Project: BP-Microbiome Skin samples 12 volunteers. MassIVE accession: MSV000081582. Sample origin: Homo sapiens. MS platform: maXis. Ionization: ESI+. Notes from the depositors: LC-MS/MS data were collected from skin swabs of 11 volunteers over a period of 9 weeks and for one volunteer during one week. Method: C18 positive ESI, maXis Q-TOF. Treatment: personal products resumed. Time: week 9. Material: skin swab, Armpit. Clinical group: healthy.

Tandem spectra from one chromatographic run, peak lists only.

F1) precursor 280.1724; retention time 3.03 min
107.087/27
125.096/32
135.075/26
149.023/30
172.120/21
181.051/21
192.090/25
195.008/18
198.858/9
204.885/30
211.077/17
212.933/17
225.082/22
227.127/100
233.066/25
239.077/28
245.134/18
249.055/31
258.125/31
267.086/28
272.077/29
278.200/19

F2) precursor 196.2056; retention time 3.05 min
115.009/39
133.097/10
149.094/23
153.943/20
171.042/28
176.918/3
177.101/11
196.207/100

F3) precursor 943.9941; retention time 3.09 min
235.080/15
285.133/15
310.122/15
324.083/10
331.131/15
334.137/21
341.036/16
367.207/13
379.041/18
387.091/16
394.195/10
452.097/12
507.255/12
515.174/10
520.100/14
528.242/19
548.215/13
549.044/18
560.116/16
570.205/12
575.177/16
577.181/20
578.211/14
613.177/22
622.947/9
635.393/15
721.206/14
784.018/18
847.322/14
871.976/10
882.084/13
909.176/11
923.220/18
937.232/12
941.289/16
943.999/100

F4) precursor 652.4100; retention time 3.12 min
90.060/37
133.086/52
167.070/37
181.048/37
209.190/45
221.135/38
248.049/31
257.075/35
264.930/31
285.134/46
298.192/25
311.127/26
343.106/35
348.147/43
351.229/27
351.773/35
357.091/33
371.222/35
373.196/27
393.183/85
398.246/35
399.028/39
444.236/30
453.163/26
461.043/32
469.180/32
488.146/27
580.136/37
595.224/29
611.951/32
635.386/26
636.340/29
636.405/28
649.247/31
650.159/29
652.403/100

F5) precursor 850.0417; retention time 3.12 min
238.948/37
244.101/52
246.917/35
247.927/32
263.073/39
268.938/40
297.932/43
339.932/30
359.948/30
359.978/71
366.894/35
383.941/39
429.111/33
429.935/51
435.165/40
447.943/55
454.014/47
471.957/55
484.144/35
487.136/35
496.921/30
545.166/47
549.021/41
549.086/30
561.987/43
597.992/38
646.596/52
655.954/35
675.957/31
678.006/45
679.129/35
693.990/48
805.419/37
807.997/92
809.008/34
850.052/100

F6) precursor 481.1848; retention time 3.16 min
137.061/100
138.060/36
145.060/41
151.039/30
151.073/36
167.070/28
194.068/30
195.086/41
222.076/47
223.066/33
227.039/41
235.068/32
237.093/34
265.092/42
280.080/51
285.107/86
297.081/38
297.115/54
298.113/33
299.106/37
307.104/29
310.094/50
313.083/72
317.173/28
337.137/57
389.225/28
415.962/47
421.154/38
422.180/34
434.228/55
439.968/46
451.184/33
462.991/47
465.436/38
478.209/30
479.044/39

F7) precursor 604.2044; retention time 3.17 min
137.059/18
173.058/15
179.069/16
187.830/15
192.093/13
197.076/13
205.092/16
205.097/26
223.088/24
228.080/20
238.070/19
259.090/17
262.068/14
267.115/23
274.828/13
313.154/15
319.127/21
331.124/14
353.150/19
363.043/18
394.376/13
401.152/16
441.146/53
442.164/13
444.160/19
449.118/17
458.144/18
471.188/20
522.241/19
526.028/25
543.176/14
572.690/18
573.180/14
583.137/15
587.162/21
604.209/100

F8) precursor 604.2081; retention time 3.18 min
129.048/18
185.040/17
186.983/31
189.084/21
197.084/20
205.090/12
209.144/16
211.994/13
241.123/15
243.043/26
252.127/18
265.105/14
319.131/19
331.116/18
335.188/15
341.014/18
370.130/20
415.151/25
417.207/20
440.137/19
440.193/18
440.302/16
442.156/19
444.156/15
458.144/16
471.059/15
478.996/18
482.706/18
501.104/15
532.820/18
534.101/18
572.200/15
595.932/17
601.248/21
602.458/17
604.209/100

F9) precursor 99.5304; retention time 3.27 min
79.017/54
80.994/100

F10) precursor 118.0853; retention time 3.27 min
100.110/6
118.086/100

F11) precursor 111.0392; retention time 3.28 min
87.004/48
88.023/100
88.038/54
97.031/44
99.013/45
99.032/17
100.014/50
111.040/35

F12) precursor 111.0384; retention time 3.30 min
79.017/53
87.006/33
88.025/53
96.005/44
97.029/29
99.010/100
102.036/53
104.131/39

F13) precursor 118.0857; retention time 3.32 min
115.051/32
118.086/100

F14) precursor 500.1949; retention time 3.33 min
75.093/9
108.052/73
181.048/91
182.056/92
199.057/65
233.179/48
251.080/73
260.182/100
269.082/35
271.094/77
300.152/21
301.918/24
305.063/45
321.925/74
322.042/30
335.002/65
337.145/42
340.328/32
342.157/83
343.102/70
350.987/45
387.169/74
389.076/77
416.120/59
423.116/53
459.124/47
463.188/76
463.256/62
465.252/77
481.091/97
485.256/85
493.969/42
498.309/41
498.517/76
500.189/68

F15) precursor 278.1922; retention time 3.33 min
92.060/31
105.068/42
107.048/43
117.069/31
129.069/26
164.113/32
172.037/46
179.085/45
183.137/32
185.048/54
186.058/47
189.020/25
204.086/34
208.762/19
216.086/26
221.047/17
221.079/25
223.150/18
225.025/35
227.156/45
232.072/26
233.135/49
234.106/33
238.875/27
239.917/4
247.064/24
251.086/39
251.118/13
258.085/96
258.131/54
259.068/19
265.076/23
267.080/80
272.901/22
278.194/100

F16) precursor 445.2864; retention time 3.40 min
89.061/30
102.068/24
111.078/28
120.997/28
124.077/32
124.095/32
131.071/31
133.090/41
139.082/29
141.165/30
164.102/33
166.090/33
177.109/52
183.152/24
193.086/28
195.117/27
199.130/41
233.075/100
233.109/36
234.072/34
243.143/28
269.140/30
274.173/33
287.171/25
341.227/35
375.206/31
384.228/41
406.742/27
414.751/24
415.249/29
428.262/61
436.784/30
437.280/26
437.788/26
440.277/26
445.280/42

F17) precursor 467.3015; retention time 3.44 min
89.058/86
131.071/21
133.086/100
152.043/19
155.097/23
168.109/26
177.110/23
177.146/24
199.124/32
220.932/26
230.159/19
232.130/19
254.145/21
287.167/31
295.691/30
309.193/49
313.196/18
320.959/23
353.180/22
406.741/21
406.777/36
408.917/19
415.244/24
431.065/21
436.776/22
439.264/19
442.766/25
450.270/75
451.271/29
453.438/19
458.776/27
459.287/52
459.805/21
460.279/19
461.269/27
461.777/26

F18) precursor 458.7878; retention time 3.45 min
89.059/67
131.046/55
133.084/56
137.094/72
177.113/55
183.103/58
199.116/77
205.118/42
212.999/59
217.078/42
221.141/62
233.076/36
233.155/41
239.062/35
240.102/35
242.201/28
242.904/37
243.231/40
252.951/48
290.051/35
322.103/45
327.092/37
337.211/50
353.217/56
354.148/43
384.736/43
392.897/30
404.251/35
406.241/100
410.023/40
414.107/35
427.219/36
450.285/42
454.217/42
457.103/33
457.150/35

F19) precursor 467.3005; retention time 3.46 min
89.057/21
125.053/28
133.087/100
155.095/47
159.104/41
177.111/43
188.938/17
207.102/29
230.162/53
234.928/21
241.138/34
254.091/41
265.069/28
265.163/43
278.107/41
286.157/35
295.685/31
301.338/26
304.078/21
353.210/24
361.738/32
388.790/46
397.232/21
401.964/27
408.049/25
423.243/35
445.708/26
448.899/32
450.058/30
450.842/34
451.282/50
458.781/45
458.820/34
459.286/40
459.790/39
463.252/32

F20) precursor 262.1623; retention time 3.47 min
113.060/35
141.125/34
152.111/40
153.123/30
164.115/34
181.115/34
188.135/29
191.103/39
192.112/28
201.897/28
202.112/17
210.117/50
217.113/36
227.128/100
241.005/40
242.124/50
243.161/28
244.835/4
245.134/31
245.170/36

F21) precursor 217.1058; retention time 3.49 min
101.059/32
131.091/4
135.082/35
169.944/24
173.086/30
183.111/42
187.128/34
198.970/37
201.104/35
210.059/29
217.106/100

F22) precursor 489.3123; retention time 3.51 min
89.062/39
124.079/7
133.085/53
134.090/46
151.039/53
155.100/39
164.077/53
168.104/63
177.112/46
243.155/41
252.165/54
254.027/33
255.055/28
255.093/42
281.056/29
301.166/27
301.190/20
301.912/29
331.117/40
337.101/51
360.163/29
374.996/45
375.212/14
398.247/49
399.251/38
433.239/25
451.045/5
458.792/80
472.773/54
473.253/51
475.145/44
480.799/100
481.300/40
483.273/51
484.853/45

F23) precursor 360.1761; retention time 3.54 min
105.032/46
127.114/79
128.113/77
140.090/66
163.075/100
164.077/43
165.125/66
176.041/62
181.064/33
184.138/60
189.091/71
228.140/72
233.067/39
243.155/71
253.258/46
271.841/8
275.155/100
278.190/62
283.256/60
289.060/20
289.179/40
299.055/63
309.181/25
313.207/39
324.770/70
325.200/99
332.047/79
341.124/70
341.242/80
343.128/66
358.253/61

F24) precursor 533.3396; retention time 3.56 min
75.915/34
87.045/36
89.059/100
102.068/41
124.090/52
132.990/39
133.084/76
143.056/33
155.103/48
166.090/37
174.090/34
177.111/55
195.133/43
206.079/36
221.143/44
222.145/34
243.158/32
267.177/36
297.112/37
317.705/38
333.022/34
361.723/36
367.153/36
383.742/36
398.251/34
461.166/34
461.329/37
477.210/36
499.246/39
502.814/48
507.492/37
508.814/36
516.811/40
517.315/37
524.829/57
525.329/54

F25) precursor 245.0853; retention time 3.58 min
126.045/24
137.097/22
145.012/12
155.070/20
159.074/23
163.025/22
173.108/26
180.936/12
181.038/23
181.061/100
181.153/10
181.846/5
245.089/47

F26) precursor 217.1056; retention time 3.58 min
110.975/39
111.040/34
133.929/39
173.058/36
176.976/31
177.085/33
181.118/38
209.032/36
217.106/100

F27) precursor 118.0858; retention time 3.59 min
116.965/20
117.963/20
118.087/100

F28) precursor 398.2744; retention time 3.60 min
85.070/12
89.060/12
103.075/20
104.072/9
129.093/14
133.087/11
147.050/12
147.099/13
153.084/11
173.114/12
179.122/11
185.102/7
188.089/12
189.098/15
215.134/11
217.148/8
218.145/11
224.894/10
231.100/9
251.080/9
261.110/13
265.131/12
302.195/10
303.125/9
323.203/13
339.181/11
341.220/13
341.246/9
355.036/10
374.877/9
379.215/9
379.331/8
381.242/18
382.291/10
383.190/12
398.275/100

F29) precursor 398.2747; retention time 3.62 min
85.066/6
103.074/22
129.091/25
131.100/8
133.089/12
134.090/6
137.018/6
137.055/6
143.992/7
147.099/27
149.009/7
161.856/6
166.115/6
173.116/13
177.106/6
181.067/8
183.100/8
191.128/9
207.136/6
208.142/7
219.186/6
232.187/7
235.138/7
241.935/10
253.166/7
268.186/6
274.084/8
295.193/9
351.993/6
355.155/8
357.031/7
376.217/7
381.257/13
393.141/11
393.899/8
398.273/100

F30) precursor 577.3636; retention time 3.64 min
89.057/28
102.948/32
133.087/62
144.073/33
154.037/32
156.097/28
161.058/25
167.039/26
177.107/28
199.123/33
221.126/35
221.137/31
224.000/25
227.111/25
247.927/30
259.090/28
274.101/26
274.189/41
309.191/32
339.716/36
353.210/38
384.249/26
406.745/32
435.091/25
443.197/28
471.801/23
475.990/31
504.317/30
528.479/33
532.995/29
560.826/29
568.114/32
568.856/45
569.349/29
569.865/38
577.368/100

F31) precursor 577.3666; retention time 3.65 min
87.067/54
89.063/100
113.070/65
133.088/61
143.113/49
146.075/44
177.114/35
208.147/61
208.905/46
220.996/44
223.126/57
243.149/41
252.120/37
254.138/43
269.179/37
276.155/42
283.169/49
292.066/35
327.196/56
351.076/39
363.199/44
369.217/35
371.236/37
405.191/48
430.979/34
527.316/45
533.064/58
541.242/64
547.852/48
557.939/48
560.338/46
568.861/79
569.359/66
569.840/37
571.834/46
577.367/92

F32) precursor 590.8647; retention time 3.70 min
87.045/100
133.049/32
133.084/61
168.078/54
177.127/62
210.091/43
211.049/53
223.088/30
273.706/80
276.198/28
289.131/31
298.182/44
314.358/25
327.200/36
343.180/29
349.183/38
357.136/29
361.734/44
366.130/44
387.083/47
402.894/30
405.187/56
415.148/50
462.841/47
485.190/59
485.322/39
489.262/47
509.160/32
539.375/55
542.084/45
557.348/41
564.301/26
588.907/45
588.951/27
589.221/25
589.274/39

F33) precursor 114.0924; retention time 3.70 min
81.055/33
114.092/100

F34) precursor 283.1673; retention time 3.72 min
99.066/4
103.077/31
105.066/32
107.047/100
107.067/17
108.053/28
123.078/29
133.065/29
134.071/32
142.069/33
147.081/27
150.986/13
155.174/21
175.106/11
179.074/17
186.967/4
187.169/39
189.129/10
212.072/33
225.100/34
240.225/4
242.988/35
267.119/17
267.161/38
269.046/34
283.165/53

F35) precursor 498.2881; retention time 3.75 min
82.942/11
109.023/26
125.855/3
173.073/34
203.102/10
217.104/24
221.139/21
233.118/19
242.112/33
247.930/17
261.133/31
305.160/17
330.141/26
351.214/29
359.111/22
398.342/24
409.211/25
441.148/67
442.150/29
443.177/30
457.226/22
478.814/23
480.115/23
481.214/15
481.256/21
483.200/22
496.367/13
498.283/100

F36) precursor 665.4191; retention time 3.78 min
102.074/69
133.085/60
155.095/66
167.072/35
189.107/72
221.091/56
223.213/30
227.120/41
228.937/28
249.112/100
265.167/52
278.977/26
308.779/28
337.101/34
344.965/39
355.171/40
367.207/43
385.247/26
388.258/50
399.986/49
418.171/47
424.950/35
493.139/59
498.096/27
526.079/34
528.142/31
537.203/33
538.107/29
579.935/45
609.167/52
610.198/38
617.077/38
622.070/32
656.913/83
657.393/49
657.893/54

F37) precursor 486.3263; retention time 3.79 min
87.047/6
89.058/8
103.074/36
117.088/7
121.080/7
127.069/9
129.094/7
133.084/9
139.036/7
140.067/10
147.101/23
152.077/9
175.099/8
191.137/12
217.142/7
235.169/11
251.187/7
263.101/7
279.149/6
297.178/8
301.107/6
331.026/9
369.171/7
374.150/7
389.186/7
425.290/6
441.129/10
443.165/8
454.294/6
460.134/8
469.293/6
470.308/9
474.461/8
481.148/6
484.258/8
486.326/100

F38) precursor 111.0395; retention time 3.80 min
79.015/54
87.004/56
88.021/55
96.007/48
97.027/100
99.013/34
100.038/65

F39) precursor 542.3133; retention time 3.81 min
107.967/26
111.046/32
133.086/20
155.075/30
173.080/24
189.126/26
193.974/32
215.952/25
217.109/26
225.073/28
261.132/38
267.100/22
269.052/35
284.107/30
287.161/26
297.119/34
302.136/37
313.059/29
333.193/32
363.097/34
437.233/26
463.167/26
467.107/28
475.293/24
477.262/22
483.703/26
491.679/26
498.056/26
498.677/30
507.483/32
521.116/20
523.419/26
525.294/26
526.279/24
527.274/29
542.319/100

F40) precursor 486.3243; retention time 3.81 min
103.075/42
129.099/10
140.067/25
147.093/29
151.074/34
173.082/30
173.113/36
199.122/36
205.056/36
209.141/27
216.013/29
231.059/28
251.171/37
295.183/31
301.142/18
309.209/27
330.972/32
349.228/25
370.180/34
381.239/20
407.841/24
425.213/31
428.091/25
428.165/15
434.212/29
437.291/36
445.192/31
451.269/31
452.068/25
453.239/36
469.257/19
469.290/40
486.324/100
